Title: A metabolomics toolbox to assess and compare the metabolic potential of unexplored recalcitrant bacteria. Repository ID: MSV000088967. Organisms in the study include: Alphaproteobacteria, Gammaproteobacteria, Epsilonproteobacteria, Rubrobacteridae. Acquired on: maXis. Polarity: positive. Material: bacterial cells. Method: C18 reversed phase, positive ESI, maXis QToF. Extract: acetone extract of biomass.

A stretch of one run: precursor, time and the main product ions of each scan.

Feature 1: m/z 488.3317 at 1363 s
487.361   20
488.332   100
488.364   6

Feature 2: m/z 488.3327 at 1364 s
487.360   17
488.332   100
488.366   5

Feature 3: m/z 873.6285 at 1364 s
90.978   6
226.952   5
873.628   100

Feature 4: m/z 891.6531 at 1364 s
90.977   10
226.951   9
889.597   4
889.632   8
891.652   100

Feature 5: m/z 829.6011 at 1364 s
226.951   4
829.600   100

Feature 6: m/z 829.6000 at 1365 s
90.977   4
226.952   3
829.601   100

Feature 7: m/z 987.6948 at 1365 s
90.977   4
265.964   3
987.694   100

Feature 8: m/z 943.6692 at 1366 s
90.977   6
129.988   4
158.964   3
226.952   4
265.961   4
362.927   3
401.939   3
430.914   2
469.926   3
873.556   3
943.670   100

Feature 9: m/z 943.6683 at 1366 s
90.977   7
129.988   3
158.964   3
226.951   5
265.962   4
362.927   2
401.938   3
430.912   2
469.923   3
943.668   100

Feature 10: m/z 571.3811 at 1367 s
571.382   100

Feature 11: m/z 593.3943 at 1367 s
562.378   2
593.395   100

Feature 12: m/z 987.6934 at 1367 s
90.977   8
129.988   4
226.951   5
265.962   4
985.654   5
987.696   100

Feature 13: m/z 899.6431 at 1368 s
90.976   1
226.952   3
899.642   100

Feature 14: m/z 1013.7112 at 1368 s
90.977   5
129.988   4
158.963   3
226.951   3
265.962   3
362.928   2
401.938   2
430.914   3
469.926   4
1013.710   100

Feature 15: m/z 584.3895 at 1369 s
90.977   1
226.952   2
242.926   2
584.390   100

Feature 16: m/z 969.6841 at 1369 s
90.977   3
226.952   2
430.915   2
899.644   1
969.685   100

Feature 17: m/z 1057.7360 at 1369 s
90.976   3
129.989   2
226.952   3
777.495   3
857.560   2
1057.737   100

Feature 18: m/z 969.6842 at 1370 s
90.977   2
158.965   1
226.952   2
362.927   1
430.916   1
689.446   1
969.685   100

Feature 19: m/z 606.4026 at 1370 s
85.997   1
90.976   3
129.988   3
226.952   6
265.963   11
362.927   1
401.937   1
606.403   100

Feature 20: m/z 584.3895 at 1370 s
226.952   2
242.927   2
265.963   1
584.389   100

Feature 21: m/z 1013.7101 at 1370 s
90.977   5
129.987   3
158.964   2
226.951   3
265.963   2
430.914   3
469.924   3
1013.709   100

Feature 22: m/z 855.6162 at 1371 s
90.976   2
158.964   2
226.952   3
855.617   100

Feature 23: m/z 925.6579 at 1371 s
90.977   1
158.964   1
226.951   2
925.659   100

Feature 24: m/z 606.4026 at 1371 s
85.998   1
90.977   3
129.988   4
226.952   5
227.201   1
265.963   13
606.403   100

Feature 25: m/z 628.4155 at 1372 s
227.201   2
628.416   100

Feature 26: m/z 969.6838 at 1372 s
90.977   4
158.964   2
226.953   2
430.915   3
969.684   100

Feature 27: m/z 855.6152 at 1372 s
90.977   8
226.952   8
430.915   4
855.616   100

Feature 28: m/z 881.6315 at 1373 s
90.977   1
226.952   1
881.631   100

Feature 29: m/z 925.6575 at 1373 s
90.977   2
158.964   1
226.952   2
925.658   100

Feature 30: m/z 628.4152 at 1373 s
227.200   1
628.416   100

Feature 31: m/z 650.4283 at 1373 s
90.977   1
226.951   1
227.201   2
242.927   2
307.263   2
650.428   100

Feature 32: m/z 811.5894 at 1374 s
90.976   5
129.988   5
226.951   11
265.963   14
362.926   3
401.938   7
811.590   100

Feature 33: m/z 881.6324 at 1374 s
90.977   1
226.952   1
265.963   1
881.631   100

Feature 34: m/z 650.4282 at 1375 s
226.953   1
227.200   2
242.925   1
650.429   100

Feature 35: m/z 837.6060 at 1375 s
90.977   12
158.965   4
226.952   15
294.939   2
362.926   10
430.914   10
837.605   100

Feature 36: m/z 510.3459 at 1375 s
129.988   3
265.963   4
304.973   4
508.331   3
510.345   100

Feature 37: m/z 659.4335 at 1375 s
628.419   7
659.434   100

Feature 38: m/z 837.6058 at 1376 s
90.977   6
158.964   2
226.952   8
294.941   2
362.927   6
430.914   5
837.606   100

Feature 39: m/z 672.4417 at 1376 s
90.977   5
129.988   3
226.952   6
227.200   2
265.962   12
362.926   2
401.937   2
672.442   100

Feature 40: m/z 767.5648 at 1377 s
90.977   11
226.952   27
362.928   11
430.915   4
765.505   10
766.006   14
767.564   100
